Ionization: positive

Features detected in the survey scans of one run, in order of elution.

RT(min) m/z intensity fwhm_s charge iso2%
4.16 770.483 1.9e4 2 - -
4.16 770.281 1.7e4 2 - -
4.16 645.568 1.6e4 2 3 -
4.16 958.342 1.6e4 2 2 -
4.16 644.741 1.5e4 2 3 -
4.16 771.273 1.5e4 2 - -
4.16 771.472 1.4e4 2 1 -
4.16 770.686 1.3e4 2 - -
4.16 556.062 1.3e4 2 - -
4.16 562.494 1.1e4 2 - -
4.16 562.352 1.1e4 2 - -
4.16 947.086 1.0e4 2 2 -
4.16 642.234 1.0e4 2 2 -
4.16 556.205 1.0e4 2 - -
4.16 556.914 9.7e3 3 - -
4.16 771.075 9.7e3 2 - -
4.16 770.082 8.9e3 2 - -
4.16 958.092 8.8e3 2 2 -
4.16 762.078 8.3e3 2 1 -
4.16 556.769 8.3e3 2 - -
4.16 550.623 8.2e3 2 - -
4.16 770.883 7.7e3 2 1 -
4.16 556.350 7.6e3 2 - -
4.16 779.689 7.4e3 2 - -
4.16 553.775 7.3e3 2 - -
4.16 556.630 6.9e3 2 - -
4.16 555.920 6.7e3 3 - -
4.16 969.099 6.5e3 2 2 -
4.16 772.265 6.5e3 2 - -
4.16 555.498 6.5e3 2 - -
4.16 643.062 6.3e3 1 - -
4.16 541.051 6.0e3 1 - -
4.16 555.356 5.8e3 2 - -
4.16 626.219 5.6e3 2 - -
4.16 649.235 5.1e3 2 3 -
4.16 780.680 4.4e3 2 - -
4.17 653.072 2.3e4 2 - -
4.17 653.239 2.2e4 2 2 -
4.17 652.245 2.0e4 2 3 -
4.17 652.413 2.0e4 2 2 -
4.17 779.287 1.4e4 2 - -
4.17 779.086 1.3e4 2 - -
4.17 780.281 1.3e4 2 1 -
4.17 969.349 1.3e4 2 2 -
4.17 780.077 1.1e4 2 - -
4.17 959.831 1.1e4 2 - -
4.17 652.746 1.1e4 2 - -
4.17 779.490 1.1e4 2 - -
4.17 980.356 1.0e4 2 2 -
4.17 652.081 9.6e3 2 - -
4.17 970.589 9.3e3 2 2 -
4.17 654.065 9.3e3 2 - -
4.17 563.061 9.0e3 2 - -
4.17 562.637 8.9e3 2 - -
4.17 780.480 8.8e3 2 - -
4.17 563.202 8.7e3 2 - -
4.17 561.789 8.6e3 2 - -
4.17 561.643 7.7e3 2 - -
4.17 779.879 6.9e3 2 - -
4.17 559.919 6.9e3 2 - -
4.17 649.404 6.8e3 2 3 -
4.17 561.934 6.7e3 2 - -
4.17 653.574 6.7e3 2 - -
4.17 562.917 6.6e3 1 - -
4.17 970.344 6.3e3 2 - -
4.17 562.780 6.2e3 2 - -
4.17 562.209 6.0e3 2 - -
4.17 641.228 5.2e3 2 - -
4.17 722.465 2.2e4 2 1 -
4.17 660.411 1.8e4 2 3 -
4.17 500.321 1.6e4 2 1 -
4.17 667.748 1.5e4 2 2 -
4.17 659.583 1.5e4 2 3 -
4.17 698.446 1.3e4 2 - -
4.17 568.786 1.3e4 2 - -
4.17 658.411 1.2e4 2 - -
4.17 575.075 1.1e4 2 - -
4.17 568.639 1.1e4 3 1 -
4.17 787.892 1.1e4 2 - -
4.17 661.238 1.1e4 2 - -
4.17 980.607 1.0e4 2 - -
4.17 789.086 1.0e4 2 - -
4.17 659.416 1.0e4 2 3 -
4.17 796.697 1.0e4 2 - -
4.17 797.103 9.3e3 2 - -
4.17 788.886 9.3e3 2 - -
4.17 567.937 9.1e3 2 - -
4.17 558.788 9.1e3 2 - -
4.17 668.082 8.7e3 2 2 -
4.17 788.293 8.6e3 2 - -
4.17 568.077 8.1e3 2 - -
4.17 569.495 8.1e3 2 - -
4.17 569.352 7.9e3 2 - -
4.17 981.595 7.9e3 2 2 -
4.17 482.311 7.7e3 2 - -
4.17 568.929 7.5e3 2 - -
4.17 568.498 7.4e3 2 - -
4.17 981.847 7.4e3 2 - -
4.17 788.689 7.3e3 2 - -
4.17 574.367 7.2e3 2 - -
4.17 789.284 6.9e3 2 - -
4.17 574.510 6.7e3 2 - -
4.17 716.730 6.5e3 1 - -
4.17 778.884 6.4e3 2 - -
4.17 656.741 5.9e3 2 - -
4.17 661.572 5.8e3 2 - -
4.17 787.692 5.6e3 2 - -
4.17 789.879 5.6e3 2 - -
4.17 798.092 5.5e3 2 - -
4.17 657.739 5.4e3 2 - -
4.17 575.926 5.3e3 2 - -
4.17 568.220 5.3e3 2 - -
4.17 789.485 4.6e3 1 - -
4.17 788.497 4.5e3 2 - -
4.17 664.745 4.5e3 2 - -
4.17 991.108 4.4e3 2 2 -
4.17 559.615 4.3e3 1 - -
4.17 806.304 4.3e3 2 - -
4.18 666.922 1.3e4 2 3 -
4.18 675.086 1.2e4 2 3 -
4.18 674.259 1.1e4 2 3 -
4.18 574.930 9.8e3 2 - -
4.18 788.091 9.5e3 2 - -
4.18 796.898 9.4e3 2 - -
4.18 568.644 9.3e3 2 - -
4.18 574.789 8.6e3 2 - -
4.18 668.745 8.3e3 2 - -
4.18 580.656 8.0e3 2 - -
4.18 991.361 7.8e3 2 1 -
4.18 666.755 7.6e3 2 3 -
4.18 581.507 7.3e3 2 - -
4.18 575.218 7.3e3 2 - -
4.18 575.641 7.3e3 2 - -
4.18 805.501 7.2e3 2 - -
4.18 580.514 7.0e3 2 - -
4.18 588.362 6.3e3 2 - -
4.18 581.927 6.1e3 2 - -
4.18 805.907 6.1e3 2 - -
4.18 797.494 5.5e3 2 - -
4.18 581.649 5.2e3 2 - -
4.18 580.944 5.0e3 2 - -
4.18 672.247 3.5e3 2 - -
4.18 674.428 1.1e4 2 - -
4.18 681.765 1.0e4 2 2 -
4.18 581.362 9.6e3 2 - -
4.18 587.508 9.4e3 2 - -
4.18 581.221 9.2e3 2 - -
4.18 682.424 8.2e3 2 3 -
4.18 681.598 8.0e3 2 3 -
4.18 805.706 7.9e3 2 - -
4.18 586.802 7.6e3 2 - -
4.18 814.512 7.2e3 2 - -
4.18 806.696 7.1e3 2 - -
4.18 587.799 7.1e3 3 - -
4.18 586.947 6.6e3 2 - -
4.18 675.917 6.1e3 2 - -
4.18 580.800 6.1e3 2 - -
4.18 594.086 6.0e3 2 - -
4.18 581.788 5.9e3 2 - -
4.18 814.305 5.6e3 2 - -
4.18 815.300 5.4e3 2 - -
4.18 676.080 5.3e3 2 - -
4.18 587.090 5.2e3 2 - -
4.18 578.789 5.1e3 2 - -
4.18 814.708 4.9e3 2 - -
4.18 805.304 4.8e3 2 - -
4.18 682.920 3.9e3 2 3 -
4.18 578.642 3.8e3 1 - -
4.19 587.654 9.5e3 2 - -
4.19 593.801 8.0e3 2 - -
4.19 593.942 7.2e3 2 - -
4.19 689.759 6.4e3 2 2 -
4.19 689.102 6.4e3 2 2 -
4.19 815.501 6.1e3 2 - -
4.19 688.931 5.6e3 2 3 -
4.19 600.090 5.5e3 2 - -
4.19 588.220 5.5e3 2 - -
4.19 593.093 5.3e3 2 - -
4.19 588.504 5.2e3 2 - -
4.19 594.649 5.2e3 2 - -
4.19 697.096 5.1e3 2 3 -
4.19 587.369 5.0e3 2 - -
4.19 594.797 4.9e3 2 - -
4.19 823.314 4.8e3 2 - -
4.19 593.376 4.7e3 2 - -
4.19 696.272 4.7e3 2 3 -
4.19 594.510 4.5e3 2 - -
4.19 824.111 4.4e3 2 - -
4.19 590.803 4.3e3 2 - -
4.19 599.951 3.9e3 2 - -
4.19 588.080 3.9e3 2 - -
4.19 823.514 3.8e3 2 - -
4.19 833.112 3.2e3 2 - -
4.19 600.231 5.7e3 2 - -
4.19 600.376 5.6e3 2 - -
4.19 696.437 5.3e3 2 - -
4.19 599.525 4.9e3 2 - -
4.19 600.801 4.2e3 2 - -
4.19 703.613 3.9e3 2 3 -
4.19 600.942 3.8e3 2 - -
